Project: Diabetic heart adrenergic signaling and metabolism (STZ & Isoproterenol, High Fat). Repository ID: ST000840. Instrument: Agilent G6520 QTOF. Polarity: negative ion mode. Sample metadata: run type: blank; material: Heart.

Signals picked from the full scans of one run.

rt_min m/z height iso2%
5.33 114.049 6.9e4 -
5.33 115.036 2.0e4 -
5.35 599.295 1.2e4 -
5.37 840.540 3.5e4 81
5.37 619.264 2.5e4 23
5.37 159.093 1.1e4 -
5.38 766.505 6.7e3 -
5.40 597.279 8.5e3 -
5.40 209.071 7.2e3 -
5.42 138.047 1.5e4 -
5.43 182.035 3.9e4 8
5.45 170.064 6.0e4 -
5.45 185.087 2.5e4 -
5.45 217.075 2.5e4 -
5.45 169.056 2.3e4 -
5.45 175.061 1.6e4 -
5.45 173.054 1.4e4 -
5.45 595.265 1.3e4 -
5.45 199.066 1.2e4 -
5.45 158.028 1.0e4 -
5.47 165.046 2.1e4 -
5.47 171.074 8.5e3 -
5.47 242.068 7.6e3 -
5.47 146.073 6.6e3 -
5.48 446.272 7.5e3 -
5.50 115.066 1.9e4 -
5.50 149.052 1.1e4 -
5.52 979.983 1.1e5 -
5.52 131.063 7.1e4 -
5.52 331.160 1.4e4 -
5.52 465.229 9.3e3 11
5.52 499.270 6.6e3 15
5.55 242.164 5.6e4 2
5.58 448.288 1.0e5 5
5.60 818.520 2.9e4 -
5.60 391.268 2.7e4 5
5.60 794.502 1.1e4 -
5.62 520.268 1.3e4 7
5.65 117.048 1.6e5 -
5.67 792.503 2.6e4 -
5.67 228.148 6.6e3 -
5.78 980.986 2.5e4 -
5.81 178.041 2.5e4 -
5.85 122.960 7.2e3 -
5.90 228.920 8.4e3 -
5.91 246.886 1.2e4 -
5.93 294.890 8.6e3 -
5.95 286.877 7.2e3 -
5.96 188.929 1.8e4 -
6.00 180.056 3.7e4 -
6.00 202.038 9.3e3 -
6.01 352.847 8.0e3 -
6.28 92.922 1.1e4 -
6.33 817.539 2.4e4 -
6.33 103.034 2.1e4 -
6.33 94.919 7.1e3 -
6.38 441.115 9.3e3 -
6.39 816.535 4.6e4 -
6.39 898.548 8.6e3 -
6.43 508.920 6.6e3 -
6.44 145.992 1.0e4 -
6.61 270.930 9.1e3 -
6.69 170.034 2.3e4 -
6.83 204.960 1.3e4 -
6.86 119.029 1.3e4 -
6.91 474.922 8.4e3 -
6.91 744.881 8.2e3 -
6.94 286.961 1.9e4 -
6.96 450.962 2.5e4 -
6.98 175.034 2.3e4 7
6.98 622.891 1.2e4 -
6.99 328.970 6.0e4 -
6.99 434.931 1.6e4 -
7.01 492.971 4.0e4 -
7.01 368.961 2.4e4 -
7.01 614.961 2.1e4 -
7.02 345.001 4.7e4 -
7.04 598.930 2.2e4 -
7.04 207.059 1.1e4 -
7.04 826.880 8.2e3 -
7.06 532.962 2.9e4 -
7.06 802.916 8.9e3 -
7.06 411.974 6.8e3 -
7.07 516.931 1.8e4 -
7.07 352.930 1.3e4 -
7.07 844.910 8.0e3 -
7.09 59.010 8.5e4 -
7.09 246.969 5.1e4 -
7.09 574.970 3.1e4 -
7.09 427.001 2.9e4 -
7.09 638.921 1.2e4 -
7.11 141.009 3.8e5 -
7.11 786.885 1.1e4 -
7.11 738.951 9.3e3 -
7.11 540.892 8.0e3 -
7.12 656.961 1.7e4 -
7.12 662.882 8.1e3 -
7.14 680.926 1.8e4 -
7.14 704.889 1.2e4 14
7.14 556.922 1.1e4 -
7.16 410.971 6.0e4 -
7.16 696.957 1.1e4 -
7.17 762.917 1.2e4 -
7.17 720.918 1.0e4 -
7.19 305.009 4.5e4 -
7.19 551.008 2.0e4 -
7.19 509.000 1.9e4 -
7.19 142.012 1.8e4 -
7.19 868.878 8.8e3 -
7.21 180.999 1.5e4 -
7.24 387.010 5.4e4 4
7.24 223.009 2.9e4 -
7.26 263.000 1.4e4 -
7.29 469.010 3.3e4 5
7.29 633.004 1.1e4 -
7.75 590.918 7.8e3 -
7.79 572.459 2.3e4 -
7.79 508.918 9.0e3 -
7.84 574.458 8.8e3 -
7.90 632.914 7.0e3 -
7.94 426.918 6.9e3 -
7.95 468.928 1.1e4 -
8.12 550.926 1.0e4 -
8.12 656.945 9.6e3 -
8.14 227.053 7.3e3 -
8.24 526.964 6.6e3 -
8.29 280.965 8.4e3 -
8.38 304.926 1.5e4 -
8.38 402.957 8.4e3 -
8.40 124.000 5.7e4 -
8.43 362.965 1.3e4 -
8.43 444.965 9.7e3 -
8.47 116.965 5.8e4 -
8.48 614.947 6.6e3 -
8.50 320.956 1.0e4 -
8.53 118.962 2.0e4 -
8.55 386.927 1.6e4 -
8.68 118.044 8.9e3 -
8.70 201.032 9.4e3 -
8.83 818.562 6.8e3 -
8.85 222.925 1.0e4 -
9.16 171.018 1.6e4 -
9.23 280.882 7.3e3 -
9.25 145.053 3.5e4 -
9.36 203.010 9.0e3 -
9.59 198.882 7.8e3 -
9.63 316.793 8.4e3 -
9.64 314.796 6.7e3 -
9.68 258.836 1.1e4 -
9.71 256.839 1.2e4 -
9.89 202.043 9.8e3 -
9.91 250.823 7.3e3 -
9.96 201.045 8.5e3 -
10.03 970.267 7.9e3 -
10.11 154.054 3.2e4 -
10.16 736.439 9.9e3 -
10.18 852.355 7.5e3 -
10.23 798.391 1.2e4 -
10.26 676.485 1.1e4 -
10.27 1028.224 7.9e3 -
10.29 790.403 7.3e3 -
10.31 678.482 1.3e4 -
10.31 972.263 6.6e3 -
10.32 792.400 1.6e4 -
10.32 680.479 8.8e3 51
10.32 854.352 7.5e3 -
10.34 734.443 8.1e3 -
10.36 616.531 7.3e3 -
10.39 796.394 1.9e4 -
10.39 1030.221 7.0e3 -
10.41 266.792 4.0e4 -
10.41 794.397 2.2e4 -
10.41 738.437 8.1e3 -
10.42 622.522 7.6e3 -
10.42 498.620 6.6e3 -
10.44 500.617 1.8e4 -
10.44 620.525 1.3e4 -
10.44 154.872 6.8e3 -
10.44 386.699 6.7e3 -
10.46 152.875 1.9e4 -
10.46 210.832 1.0e4 -
10.46 324.749 8.5e3 -
10.47 502.614 2.3e4 -
10.47 618.528 1.3e4 -
10.49 444.657 1.8e4 -
10.49 558.574 1.8e4 -
10.51 92.922 3.7e4 -
10.51 446.654 1.3e4 -
10.51 440.663 6.7e3 -
10.52 272.782 1.4e4 -
10.54 560.571 2.6e4 -
10.54 94.919 2.3e4 -
10.54 150.878 1.9e4 -
10.54 504.611 1.8e4 -
10.54 442.660 1.6e4 -
10.54 384.702 7.3e3 -
10.56 268.789 6.5e4 -
10.56 562.568 2.2e4 -
10.56 564.565 1.3e4 -
10.57 270.786 4.2e4 -
